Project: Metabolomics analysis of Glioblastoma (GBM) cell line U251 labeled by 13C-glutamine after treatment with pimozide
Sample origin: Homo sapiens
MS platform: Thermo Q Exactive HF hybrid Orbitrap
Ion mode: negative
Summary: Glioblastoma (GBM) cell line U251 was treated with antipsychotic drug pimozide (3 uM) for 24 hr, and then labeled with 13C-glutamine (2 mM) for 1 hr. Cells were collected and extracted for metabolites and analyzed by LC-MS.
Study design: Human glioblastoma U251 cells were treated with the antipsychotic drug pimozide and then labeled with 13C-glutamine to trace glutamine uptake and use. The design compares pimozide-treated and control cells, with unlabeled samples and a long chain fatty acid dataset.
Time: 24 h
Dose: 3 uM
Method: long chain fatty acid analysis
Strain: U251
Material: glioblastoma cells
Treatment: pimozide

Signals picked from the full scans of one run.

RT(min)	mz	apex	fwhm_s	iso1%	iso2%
15.00	491.338	1.3e5	3	33	11
15.04	624.427	3.4e5	3	36	9
15.04	638.442	1.7e5	3	38	9
15.04	599.380	1.3e5	5	34	-
15.04	335.226	2.0e5	7	-	-
15.05	417.323	6.8e5	3	25	6
15.05	442.332	1.2e5	3	-	-
15.05	443.336	1.1e5	3	-	-
15.05	439.322	3.0e5	3	-	-
15.05	440.325	1.7e5	3	-	-
15.05	441.329	1.6e5	3	-	-
15.05	485.349	5.8e5	3	32	-
15.06	393.278	9.0e4	3	-	-
15.06	375.292	1.1e5	3	29	-
15.07	317.249	2.5e5	3	23	-
15.07	663.559	9.3e4	2	56	-
15.07	351.290	1.8e5	3	25	-
15.08	455.240	1.3e5	3	31	-
15.08	471.334	9.4e4	3	21	-
15.09	387.252	7.0e5	3	24	6
15.09	645.548	4.9e5	3	-	-
15.09	633.488	3.3e5	2	44	16
15.09	309.262	2.6e5	3	19	-
15.09	445.168	1.6e5	3	-	-
15.09	390.228	9.9e4	3	-	-
15.09	311.270	9.8e4	3	-	-
15.09	351.254	5.0e5	3	23	-
15.09	405.175	4.4e5	3	37	11
15.10	341.225	1.2e5	3	32	-
15.10	383.319	3.2e5	3	28	-
15.10	646.552	2.2e5	2	-	-
15.12	609.488	1.6e5	2	43	-
15.12	587.504	3.9e5	3	43	19
15.12	375.268	4.7e5	5	25	31
15.12	465.212	2.4e5	5	30	-
15.12	382.296	1.6e5	5	-	-
15.12	439.217	1.3e5	4	17	-
15.13	528.310	8.9e4	5	-	-
15.13	411.348	4.2e5	3	25	-
15.13	450.322	1.2e5	2	-	-
15.14	444.298	8.9e4	2	-	-
15.14	467.339	6.4e5	3	-	-
15.14	264.992	1.0e5	21	-	-
15.14	443.295	2.8e5	3	-	-
15.14	786.534	1.4e5	35	-	-
15.14	445.292	1.2e5	3	-	-
15.15	689.576	4.3e5	3	44	-
15.15	468.342	2.0e5	3	-	-
15.15	666.061	1.2e5	5	-	-
15.15	479.284	1.1e5	5	-	-
15.15	366.227	1.0e5	3	-	-
15.15	489.277	2.7e5	5	38	-
15.15	241.011	2.0e5	377	-	-
15.15	537.488	1.4e5	4	29	-
15.15	653.474	1.2e5	4	-	-
15.15	647.508	1.1e5	2	-	-
15.15	421.167	9.0e4	4	-	-
15.16	439.379	1.2e5	5	-	-
15.16	255.027	1.1e5	7	-	-
15.16	639.557	1.0e5	1	-	-
15.16	788.549	8.9e4	23	-	-
15.16	760.517	1.0e5	23	-	-
15.16	465.014	9.3e4	1	-	-
15.16	467.228	9.5e4	2	-	-
15.17	347.227	9.5e4	4	-	-
15.17	212.660	1.0e5	1	-	-
15.17	325.258	1.1e5	2	-	-
15.17	379.180	2.2e5	3	-	-
15.17	345.156	1.1e5	2	-	-
15.18	350.239	4.6e5	5	-	-
15.18	431.239	2.1e5	7	-	-
15.18	599.380	1.7e5	3	34	-
15.18	287.269	4.4e5	5	-	-
15.18	445.254	1.8e5	5	-	-
15.18	347.258	1.3e5	2	-	-
15.18	273.134	1.0e5	10	-	-
15.19	667.491	1.8e5	5	-	-
15.19	319.223	1.5e5	3	-	-
15.19	739.406	1.4e5	5	-	-
15.19	341.270	1.3e5	5	-	-
15.19	317.226	4.7e5	3	-	-
15.19	646.428	4.1e5	3	47	-
15.19	561.380	3.8e5	2	-	-
15.19	400.149	2.4e5	3	24	-
15.19	567.519	2.3e5	3	23	-
15.19	289.276	1.8e5	5	-	-
15.19	679.449	1.5e5	2	-	-
15.19	373.012	1.4e5	60	-	-
15.19	680.452	1.2e5	2	45	-
15.19	324.255	5.5e5	4	-	-
15.19	405.019	1.5e5	1	-	-
15.19	245.103	1.4e5	7	-	-
15.19	562.388	7.0e5	3	-	-
15.19	307.001	1.1e5	2	-	-
15.19	377.238	1.0e5	3	-	-
15.19	259.001	2.1e5	166	-	-
15.19	226.995	1.6e5	165	-	-
15.19	308.998	1.4e5	167	-	-
15.19	318.228	1.1e5	3	-	-
15.19	517.282	1.1e5	2	-	-
